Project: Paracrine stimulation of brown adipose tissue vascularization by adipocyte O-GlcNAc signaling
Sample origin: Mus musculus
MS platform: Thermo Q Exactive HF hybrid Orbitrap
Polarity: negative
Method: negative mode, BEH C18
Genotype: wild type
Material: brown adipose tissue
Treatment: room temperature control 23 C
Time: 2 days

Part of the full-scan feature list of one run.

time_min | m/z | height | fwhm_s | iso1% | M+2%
9.22 | 174.0020 | 4.7e4 | 10 | - | -
9.22 | 560.2995 | 3.4e4 | 3 | - | -
9.22 | 542.2511 | 2.6e4 | 3 | - | -
9.23 | 481.2567 | 1.9e5 | 3 | 23 | -
9.23 | 496.3037 | 5.3e4 | 3 | - | -
9.23 | 692.2838 | 3.4e4 | 3 | - | -
9.24 | 288.9528 | 5.9e4 | 10 | - | -
9.24 | 402.2318 | 5.4e4 | 3 | - | -
9.24 | 529.2564 | 4.5e4 | 3 | - | -
9.24 | 472.2466 | 3.5e4 | 4 | - | -
9.24 | 340.2492 | 2.6e4 | 4 | - | -
9.25 | 360.2213 | 2.1e5 | 3 | 17 | -
9.25 | 505.2565 | 1.7e5 | 3 | 29 | -
9.25 | 238.9315 | 2.5e4 | 11 | - | -
9.25 | 278.9239 | 1.9e4 | 9 | - | -
9.25 | 328.9454 | 1.8e4 | 9 | - | -
9.25 | 424.9276 | 1.6e4 | 9 | - | -
9.25 | 393.2678 | 1.5e4 | 6 | - | -
9.27 | 397.2264 | 2.1e5 | 3 | 20 | -
9.27 | 102.9568 | 9.0e4 | 11 | - | -
9.27 | 257.2120 | 6.8e4 | 4 | 19 | -
9.27 | 220.9654 | 5.1e4 | 11 | - | -
9.27 | 536.2983 | 4.9e4 | 3 | - | -
9.27 | 593.1606 | 3.9e4 | 3 | 48 | -
9.27 | 356.9404 | 3.3e4 | 11 | - | -
9.28 | 305.2121 | 4.1e4 | 4 | - | -
9.28 | 489.2133 | 3.4e4 | 3 | - | -
9.28 | 220.1468 | 3.3e4 | 3 | - | -
9.28 | 660.3166 | 1.7e4 | 3 | - | -
9.29 | 569.2736 | 1.3e5 | 3 | 24 | -
9.29 | 260.9578 | 1.8e4 | 9 | - | -
9.30 | 321.2434 | 1.1e5 | 3 | 21 | -
9.30 | 337.1841 | 7.5e4 | 12 | - | -
9.30 | 718.2992 | 3.0e4 | 3 | - | -
9.30 | 448.2468 | 2.9e4 | 3 | - | -
9.30 | 325.1946 | 2.7e4 | 3 | - | -
9.30 | 339.2540 | 1.5e4 | 6 | - | -
9.31 | 441.2525 | 1.4e5 | 3 | 21 | -
9.31 | 323.2591 | 7.9e4 | 4 | 17 | -
9.31 | 343.2277 | 4.8e4 | 4 | 23 | -
9.31 | 580.2870 | 4.5e4 | 3 | - | -
9.31 | 157.0119 | 4.0e4 | 11 | - | -
9.31 | 367.2450 | 3.7e4 | 9 | - | -
9.31 | 454.2359 | 3.6e4 | 3 | - | -
9.31 | 494.2520 | 3.1e4 | 3 | - | -
9.31 | 341.2119 | 1.9e4 | 3 | - | -
9.31 | 648.2757 | 1.7e4 | 3 | - | -
9.31 | 484.3277 | 1.3e4 | 5 | - | -
9.32 | 180.9731 | 8.7e4 | 11 | - | -
9.32 | 365.2697 | 3.6e4 | 4 | 32 | -
9.32 | 310.2387 | 3.3e4 | 4 | - | -
9.32 | 104.9539 | 3.0e4 | 11 | - | -
9.32 | 456.2515 | 2.4e4 | 3 | - | -
9.32 | 361.1617 | 1.9e4 | 3 | - | -
9.33 | 424.2468 | 7.8e4 | 3 | - | -
9.33 | 293.2121 | 5.4e4 | 4 | - | -
9.33 | 485.2784 | 4.3e4 | 3 | - | -
9.33 | 365.2309 | 2.7e4 | 3 | - | -
9.33 | 361.1327 | 2.2e4 | 3 | - | -
9.33 | 338.1877 | 1.7e4 | 14 | - | -
9.34 | 269.2120 | 2.3e5 | 4 | - | -
9.34 | 687.2786 | 2.1e5 | 3 | 34 | -
9.34 | 311.2590 | 2.0e5 | 3 | 20 | -
9.34 | 555.3478 | 1.2e5 | 3 | - | -
9.34 | 755.2672 | 6.4e4 | 3 | - | -
9.34 | 643.2900 | 4.3e4 | 3 | - | -
9.34 | 333.2199 | 3.2e4 | 3 | - | -
9.34 | 677.2507 | 2.6e4 | 2 | - | -
9.34 | 378.2414 | 1.5e4 | 5 | - | -
9.35 | 73.8083 | 2.2e5 | 3 | - | -
9.35 | 331.2044 | 2.2e5 | 3 | 18 | 31
9.35 | 380.2053 | 2.1e5 | 2 | 21 | -
9.35 | 586.3153 | 1.4e5 | 3 | 37 | -
9.35 | 431.2026 | 1.1e5 | 2 | - | -
9.35 | 154.8245 | 7.8e4 | 2 | - | -
9.35 | 73.8089 | 6.2e4 | 3 | - | -
9.35 | 353.1862 | 5.9e4 | 2 | - | -
9.35 | 74.0591 | 4.4e4 | 3 | - | -
9.35 | 357.1896 | 4.4e4 | 2 | - | -
9.35 | 499.1891 | 3.7e4 | 2 | - | -
9.35 | 407.2910 | 2.5e4 | 2 | - | -
9.35 | 627.5031 | 2.1e4 | 2 | - | -
9.35 | 315.0483 | 1.6e4 | 2 | - | -
9.35 | 289.1807 | 1.4e4 | 4 | - | -
9.36 | 544.2671 | 1.8e5 | 3 | 29 | -
9.36 | 301.1659 | 1.7e5 | 3 | - | -
9.36 | 382.6449 | 6.4e4 | 4 | - | -
9.36 | 788.2820 | 4.8e4 | 3 | 43 | -
9.36 | 643.4025 | 2.9e4 | 2 | - | -
9.36 | 683.3343 | 2.8e4 | 3 | - | -
9.36 | 612.3172 | 2.7e4 | 3 | - | -
9.36 | 529.3048 | 1.8e4 | 2 | - | -
9.37 | 520.2673 | 2.6e5 | 2 | 28 | -
9.37 | 474.2622 | 8.7e4 | 4 | - | -
9.37 | 562.3155 | 8.6e4 | 4 | 33 | -
9.37 | 660.3165 | 7.9e4 | 3 | 49 | -
9.37 | 337.1426 | 6.5e4 | 2 | - | -
9.37 | 621.4208 | 5.0e4 | 2 | - | -
9.37 | 566.2504 | 4.5e4 | 2 | - | -
9.37 | 697.3494 | 4.3e4 | 4 | 38 | -
9.37 | 370.6452 | 3.2e4 | 3 | - | -
9.37 | 649.3484 | 2.6e4 | 6 | - | -
9.37 | 764.2826 | 2.6e4 | 3 | - | -
9.37 | 302.9847 | 1.9e4 | 5 | - | -
9.37 | 542.2494 | 1.8e4 | 2 | - | -
9.38 | 81.2974 | 2.9e5 | 4 | - | -
9.38 | 461.1589 | 2.2e5 | 4 | 22 | -
9.38 | 742.2991 | 1.8e5 | 3 | 31 | -
9.38 | 673.3611 | 1.5e5 | 3 | 43 | -
9.38 | 183.0102 | 1.5e5 | 4 | 6 | -
9.38 | 555.2733 | 1.1e5 | 3 | 30 | -
9.38 | 651.3767 | 8.7e4 | 3 | 51 | -
9.38 | 81.2982 | 8.3e4 | 4 | - | -
9.38 | 81.5483 | 5.9e4 | 4 | - | -
9.38 | 741.3468 | 2.9e4 | 3 | - | -
9.38 | 183.0125 | 2.7e4 | 3 | - | -
9.38 | 451.1299 | 2.7e4 | 5 | - | -
9.38 | 666.0597 | 2.4e4 | 6 | 52 | -
9.38 | 323.5697 | 2.4e4 | 3 | - | -
9.38 | 409.1452 | 2.2e4 | 3 | - | -
9.38 | 81.5491 | 1.8e4 | 4 | - | -
9.38 | 597.1337 | 1.7e4 | 8 | - | -
9.38 | 582.2842 | 1.3e4 | 3 | - | -
9.38 | 375.2027 | 1.3e4 | 2 | - | -
9.39 | 410.1617 | 2.3e5 | 4 | 23 | -
9.39 | 718.2993 | 1.6e5 | 3 | 27 | -
9.39 | 383.1426 | 1.0e5 | 4 | 19 | 34
9.39 | 361.1663 | 9.6e4 | 3 | - | -
9.39 | 531.2720 | 8.4e4 | 3 | 37 | -
9.39 | 529.1456 | 7.8e4 | 4 | 17 | -
9.39 | 378.1568 | 6.8e4 | 3 | - | -
9.39 | 73.2961 | 6.6e4 | 3 | - | -
9.39 | 325.5798 | 5.6e4 | 3 | 21 | -
9.39 | 358.6448 | 3.0e4 | 4 | - | -
9.39 | 309.2438 | 2.7e4 | 6 | - | -
9.39 | 672.3164 | 2.5e4 | 3 | - | -
9.39 | 635.3332 | 1.7e4 | 4 | - | -
9.39 | 73.2967 | 1.7e4 | 3 | - | -
9.39 | 147.0300 | 1.6e4 | 5 | - | -
9.39 | 439.2018 | 1.4e4 | 4 | - | -
9.40 | 324.7866 | 5.3e4 | 5 | 44 | -
9.40 | 432.2212 | 4.9e4 | 3 | - | -
9.40 | 325.5846 | 3.4e4 | 4 | 34 | -
9.40 | 663.2913 | 2.2e4 | 3 | - | -
9.41 | 283.2277 | 1.1e5 | 3 | - | -
9.41 | 434.2369 | 8.7e4 | 2 | 26 | -
9.41 | 367.2461 | 6.7e4 | 2 | - | -
9.41 | 378.2319 | 5.4e4 | 2 | - | -
9.41 | 499.3060 | 4.6e4 | 3 | - | -
9.41 | 422.2911 | 3.4e4 | 6 | - | -
9.41 | 324.2546 | 2.5e4 | 3 | - | -
9.41 | 159.0664 | 1.9e4 | 60 | - | -
9.42 | 643.2902 | 2.4e5 | 3 | 34 | -
9.42 | 366.2650 | 9.5e4 | 2 | 31 | -
9.42 | 580.2866 | 6.3e4 | 3 | 36 | -
9.42 | 74.8161 | 3.9e4 | 2 | - | -
9.42 | 335.2359 | 3.2e4 | 2 | - | -
9.43 | 155.0753 | 1.3e5 | 3 | - | -
9.43 | 154.8265 | 1.1e5 | 3 | - | -
9.43 | 410.2371 | 8.4e4 | 2 | - | -
9.43 | 945.4851 | 7.7e4 | 2 | 49 | -
9.43 | 755.2672 | 7.5e4 | 4 | 44 | -
9.43 | 620.3202 | 6.1e4 | 3 | - | -
9.43 | 452.2780 | 6.1e4 | 2 | - | -
9.43 | 606.3038 | 3.0e4 | 4 | - | -
9.43 | 393.1954 | 3.0e4 | 2 | - | -
9.43 | 677.2507 | 2.4e4 | 3 | - | -
9.43 | 315.0485 | 2.2e4 | 3 | - | -
9.43 | 653.3021 | 2.1e4 | 2 | - | -
9.43 | 231.9316 | 1.6e4 | 12 | - | -
9.44 | 152.9959 | 1.1e5 | 2 | - | -
9.44 | 590.2509 | 8.7e4 | 3 | 28 | -
9.44 | 241.0117 | 5.0e4 | 3 | - | -
9.44 | 681.3002 | 2.8e4 | 2 | - | -
9.44 | 654.3051 | 2.6e4 | 5 | 43 | -
9.44 | 341.1789 | 2.5e4 | 4 | - | -
9.44 | 215.0098 | 2.4e4 | 16 | - | -
9.44 | 823.2535 | 2.3e4 | 3 | - | -
9.44 | 767.5459 | 1.6e4 | 20 | - | -
9.45 | 582.2841 | 9.5e4 | 3 | - | -
9.45 | 652.3265 | 9.1e4 | 3 | 52 | -
9.45 | 663.2771 | 5.1e4 | 3 | - | -
9.45 | 148.8244 | 3.9e4 | 3 | - | -
9.45 | 483.2514 | 3.8e4 | 3 | - | -
9.45 | 409.2359 | 3.3e4 | 3 | - | -
9.45 | 171.0776 | 2.0e4 | 95 | - | -
9.45 | 658.2390 | 2.0e4 | 3 | - | -
9.45 | 526.2934 | 1.4e4 | 3 | - | -
9.47 | 566.2506 | 1.9e5 | 3 | 29 | -
9.47 | 578.2892 | 8.9e4 | 3 | - | -
9.47 | 628.3274 | 5.3e4 | 3 | - | -
9.47 | 558.2834 | 5.0e4 | 3 | - | -
9.47 | 124.5676 | 3.5e4 | 3 | - | -
9.47 | 459.2515 | 3.0e4 | 4 | - | -
9.47 | 384.2755 | 2.0e4 | 4 | - | -
9.47 | 698.2927 | 1.4e4 | 3 | - | -
9.47 | 325.2379 | 1.3e4 | 11 | - | -
9.48 | 612.3170 | 1.8e5 | 3 | 30 | -
9.48 | 542.2492 | 1.1e5 | 3 | 33 | -
9.48 | 634.2386 | 5.6e4 | 3 | - | -
9.48 | 461.1591 | 4.3e4 | 5 | - | -
9.48 | 630.3037 | 4.2e4 | 4 | - | -
9.48 | 383.1428 | 1.4e4 | 4 | - | -
9.49 | 311.2590 | 1.8e5 | 3 | 22 | -
9.49 | 552.2722 | 1.1e5 | 3 | 26 | -
9.49 | 506.4997 | 5.1e4 | 2 | - | -
9.49 | 610.2388 | 3.8e4 | 3 | - | -
9.49 | 402.2141 | 3.0e4 | 3 | - | -
9.49 | 604.3249 | 2.4e4 | 3 | - | -
9.50 | 575.2605 | 2.4e5 | 3 | 27 | -
9.50 | 126.8202 | 1.6e5 | 3 | - | -
9.50 | 336.2543 | 7.3e4 | 3 | - | -
9.50 | 643.2488 | 6.8e4 | 3 | - | -
9.50 | 299.2015 | 4.7e4 | 4 | - | -
9.50 | 127.0711 | 4.1e4 | 3 | - | -
9.50 | 380.2806 | 3.9e4 | 3 | - | -
9.50 | 530.2852 | 2.7e4 | 5 | - | -
9.50 | 264.1602 | 2.7e4 | 8 | - | -
9.50 | 711.2372 | 2.6e4 | 3 | - | -
9.50 | 582.3047 | 2.4e4 | 3 | - | -
9.50 | 550.3136 | 2.2e4 | 3 | - | -
9.51 | 531.3464 | 1.9e5 | 3 | 30 | -
9.51 | 287.2014 | 1.0e5 | 3 | - | -
9.51 | 528.2723 | 5.9e4 | 3 | - | -
9.51 | 146.9661 | 5.5e4 | 5 | - | -
9.51 | 343.1891 | 4.0e4 | 3 | - | -
9.51 | 670.3366 | 3.1e4 | 3 | - | -
9.51 | 424.1775 | 2.3e4 | 4 | - | -
9.51 | 277.1224 | 1.9e4 | 5 | - | -
9.51 | 898.5812 | 1.3e4 | 10 | - | -
9.52 | 345.2434 | 1.2e5 | 3 | 22 | -
9.52 | 325.2747 | 6.8e4 | 5 | 22 | -
9.52 | 566.2890 | 6.7e4 | 3 | - | -
9.52 | 248.9603 | 5.3e4 | 6 | - | -
9.52 | 102.9568 | 4.0e4 | 5 | - | -
9.52 | 180.9731 | 3.8e4 | 6 | - | -
9.52 | 263.2014 | 2.7e4 | 3 | - | -
9.52 | 896.5664 | 2.7e4 | 7 | 46 | -
9.52 | 379.1559 | 2.6e4 | 5 | - | -
9.52 | 870.5513 | 2.6e4 | 8 | 50 | -
9.52 | 316.9479 | 2.5e4 | 5 | - | -
9.52 | 119.9470 | 2.0e4 | 5 | - | -
9.52 | 174.0020 | 1.9e4 | 4 | - | -
9.52 | 220.9654 | 1.7e4 | 4 | - | -
9.52 | 288.9528 | 1.7e4 | 4 | - | -
9.53 | 339.2149 | 3.0e5 | 3 | 16 | -
9.53 | 356.2053 | 8.1e4 | 3 | - | -
9.53 | 572.2921 | 7.9e4 | 3 | - | -
9.53 | 404.2475 | 5.5e4 | 3 | - | -
9.53 | 504.2727 | 5.1e4 | 3 | - | -
9.53 | 239.0595 | 4.8e4 | 3 | - | -
9.53 | 157.0119 | 3.6e4 | 5 | - | -
9.53 | 383.2914 | 2.9e4 | 3 | - | -
9.53 | 523.2460 | 2.0e4 | 3 | - | -
9.53 | 603.5019 | 2.0e4 | 3 | - | -
9.53 | 646.3363 | 1.6e4 | 3 | - | -
9.54 | 638.3319 | 1.7e5 | 3 | - | -
9.54 | 546.2827 | 1.0e5 | 3 | - | -
9.54 | 345.2104 | 8.9e4 | 3 | - | -
9.54 | 313.2496 | 5.5e4 | 3 | - | -
9.54 | 129.9758 | 4.8e4 | 5 | - | -
9.54 | 481.2358 | 3.9e4 | 5 | - | -
9.54 | 542.2879 | 3.7e4 | 3 | - | -
9.54 | 534.2618 | 3.0e4 | 3 | - | -
9.54 | 133.9918 | 2.1e4 | 32 | - | -
9.54 | 113.9890 | 1.4e4 | 11 | - | -
9.55 | 645.3056 | 2.5e5 | 3 | 31 | -
9.55 | 319.1890 | 2.4e5 | 3 | - | -
9.55 | 313.2746 | 1.1e5 | 3 | - | -
9.55 | 478.2936 | 1.0e5 | 3 | 24 | -
9.55 | 674.2923 | 8.7e4 | 3 | 35 | -
9.55 | 134.5809 | 6.0e4 | 3 | - | -
9.55 | 528.2855 | 5.3e4 | 3 | - | -
9.55 | 885.5529 | 3.3e4 | 32 | - | -
9.55 | 496.2672 | 2.9e4 | 3 | - | -
9.55 | 555.3054 | 2.9e4 | 3 | - | -
9.55 | 594.2836 | 2.6e4 | 3 | - | -
9.55 | 596.2734 | 2.5e4 | 3 | - | -
9.55 | 457.2355 | 2.4e4 | 3 | - | -
9.55 | 742.2790 | 2.4e4 | 3 | - | -
9.55 | 622.3370 | 1.9e4 | 3 | - | -
9.56 | 321.2434 | 2.1e5 | 3 | 21 | -
9.56 | 533.2879 | 8.8e4 | 3 | - | -
9.56 | 253.2172 | 8.2e4 | 4 | 23 | -
9.56 | 495.2725 | 4.8e4 | 3 | - | -
9.56 | 518.2879 | 3.9e4 | 3 | - | -
9.56 | 384.2577 | 3.6e4 | 3 | - | -
9.56 | 826.5627 | 2.1e4 | 32 | - | -
9.56 | 297.2071 | 1.9e4 | 3 | - | -
9.57 | 518.2493 | 3.0e5 | 3 | 24 | -
9.57 | 350.2700 | 1.2e5 | 3 | - | -
9.57 | 112.5675 | 1.1e5 | 3 | - | -
9.57 | 433.2358 | 6.1e4 | 3 | - | -
9.57 | 680.3203 | 5.9e4 | 2 | - | -
9.57 | 112.5687 | 3.0e4 | 3 | - | -
9.57 | 486.2625 | 2.7e4 | 3 | - | -
9.57 | 369.2435 | 2.6e4 | 3 | - | -
9.57 | 712.3488 | 2.5e4 | 3 | - | -
9.57 | 424.3066 | 2.4e4 | 3 | - | -
9.57 | 346.6452 | 1.4e4 | 3 | - | -
9.57 | 93.0345 | 1.3e4 | 100 | - | -
9.58 | 407.1873 | 2.0e5 | 5 | 23 | -
9.58 | 694.2996 | 7.0e4 | 4 | 38 | -
9.58 | 475.1747 | 4.0e4 | 2 | - | -
9.58 | 424.1775 | 3.3e4 | 3 | - | -
9.58 | 410.2912 | 2.9e4 | 4 | - | -
9.58 | 626.3115 | 1.5e4 | 3 | - | -
9.58 | 552.3088 | 1.5e4 | 2 | - | -
9.59 | 84.8014 | 1.5e5 | 4 | - | -
9.59 | 557.2893 | 1.2e5 | 2 | 34 | -
9.59 | 183.0100 | 5.7e4 | 3 | - | -
9.59 | 76.2611 | 5.3e4 | 2 | - | -
9.59 | 84.8023 | 4.4e4 | 4 | - | -
9.59 | 463.2258 | 3.6e4 | 2 | - | -
9.59 | 864.4893 | 3.5e4 | 2 | - | -
9.59 | 596.3006 | 3.3e4 | 2 | - | -
9.59 | 338.7770 | 3.3e4 | 5 | - | -
9.59 | 85.0523 | 3.1e4 | 4 | - | -
9.59 | 386.2370 | 2.2e4 | 2 | - | -
9.59 | 284.2673 | 2.0e4 | 46 | - | -
9.59 | 579.3215 | 1.9e4 | 2 | - | -
9.59 | 412.3068 | 1.8e4 | 4 | - | -
9.59 | 886.5563 | 1.8e4 | 26 | - | -
9.59 | 234.0394 | 1.5e4 | 11 | - | -
9.60 | 504.3089 | 1.6e5 | 3 | 28 | -
9.60 | 131.0716 | 1.5e5 | 3 | - | -
9.60 | 141.0848 | 1.4e5 | 2 | - | -
9.60 | 342.2649 | 1.3e5 | 3 | - | -
9.60 | 433.2594 | 1.2e5 | 4 | 28 | -
9.60 | 858.5366 | 6.6e4 | 3 | - | -
9.60 | 554.3022 | 5.7e4 | 3 | - | -
9.60 | 700.3078 | 4.9e4 | 4 | 37 | -
9.60 | 141.0866 | 3.7e4 | 2 | - | -
9.60 | 131.3224 | 3.3e4 | 2 | - | -
9.60 | 339.6254 | 3.0e4 | 5 | - | -
9.60 | 563.4242 | 3.0e4 | 2 | - | -
9.60 | 464.2775 | 2.1e4 | 3 | - | -
9.60 | 886.4706 | 1.3e4 | 2 | - | -
9.60 | 827.5657 | 1.3e4 | 25 | - | -
9.61 | 656.3213 | 3.0e5 | 3 | 36 | 8
9.61 | 557.3635 | 1.8e5 | 3 | 30 | -
9.61 | 829.5816 | 1.0e5 | 28 | - | -
9.61 | 125.0716 | 9.4e4 | 3 | - | -
9.61 | 303.2327 | 6.5e4 | 4 | 21 | -
9.61 | 239.2015 | 5.7e4 | 5 | - | -
9.61 | 144.9648 | 2.6e4 | 68 | - | -
9.61 | 581.3206 | 2.5e4 | 3 | - | -
9.61 | 393.3124 | 1.7e4 | 2 | - | -
9.61 | 189.0769 | 1.5e4 | 21 | - | -
9.61 | 337.4797 | 1.3e4 | 2 | - | -
9.62 | 568.2664 | 1.3e5 | 4 | 34 | -
9.62 | 325.2747 | 1.1e5 | 3 | 21 | -
9.62 | 119.0715 | 8.3e4 | 3 | - | -
9.62 | 447.2516 | 8.0e4 | 4 | - | -
9.62 | 119.0728 | 2.5e4 | 2 | - | -
9.62 | 355.1946 | 2.4e4 | 4 | - | -
9.62 | 325.2385 | 1.6e4 | 3 | - | -
9.62 | 159.0300 | 1.3e4 | 52 | - | -
9.63 | 544.2647 | 1.7e5 | 2 | 22 | -
9.63 | 142.8243 | 4.4e4 | 2 | - | -
9.63 | 639.2779 | 4.2e4 | 2 | - | -
9.63 | 612.2545 | 3.8e4 | 2 | - | -
9.63 | 409.3070 | 3.2e4 | 3 | - | -
9.63 | 183.0107 | 2.7e4 | 3 | - | -
9.63 | 636.2546 | 2.2e4 | 2 | - | -
9.64 | 522.2832 | 1.6e5 | 2 | 26 | -
9.64 | 299.2014 | 1.0e5 | 2 | - | -
9.64 | 367.2312 | 8.6e4 | 6 | 28 | -
9.64 | 415.2254 | 7.4e4 | 2 | - | -
9.64 | 645.3061 | 4.3e4 | 4 | - | -
9.64 | 769.5058 | 3.9e4 | 13 | 44 | -
9.64 | 637.3480 | 1.6e4 | 2 | - | -
9.64 | 715.5136 | 1.5e4 | 4 | - | -
9.65 | 595.4945 | 2.8e5 | 2 | - | -
9.65 | 408.2519 | 1.8e5 | 2 | 18 | -
9.65 | 680.3206 | 1.7e5 | 2 | - | -
9.65 | 603.3204 | 1.4e5 | 3 | 41 | -
9.65 | 74.3122 | 1.4e5 | 2 | - | -
9.65 | 608.3203 | 1.2e5 | 3 | 33 | -
9.65 | 333.2202 | 6.3e4 | 3 | - | -
9.65 | 74.3129 | 4.1e4 | 3 | - | -
9.65 | 74.5630 | 2.8e4 | 2 | - | -
9.65 | 303.1998 | 1.5e4 | 3 | - | -
9.66 | 828.5782 | 2.0e5 | 32 | - | -
9.66 | 610.3162 | 1.6e5 | 3 | - | -
9.66 | 120.8202 | 1.1e5 | 2 | - | -
9.66 | 720.3155 | 8.5e4 | 3 | 42 | -
9.66 | 570.2845 | 7.1e4 | 3 | - | -
9.66 | 153.0848 | 5.9e4 | 2 | - | -
9.66 | 458.2679 | 5.0e4 | 3 | - | -
9.66 | 580.3048 | 3.5e4 | 4 | - | -
9.66 | 742.5350 | 1.9e4 | 13 | - | -
9.67 | 381.2316 | 2.9e5 | 2 | - | -
9.67 | 526.3133 | 1.4e5 | 2 | 28 | 55
9.67 | 356.2807 | 9.6e4 | 3 | - | -
9.67 | 523.4675 | 9.1e4 | 2 | - | -
9.67 | 552.3087 | 7.8e4 | 4 | 45 | -
9.67 | 579.3211 | 7.5e4 | 2 | - | -
9.67 | 312.2543 | 6.7e4 | 2 | - | -
9.67 | 424.3066 | 6.4e4 | 5 | - | -
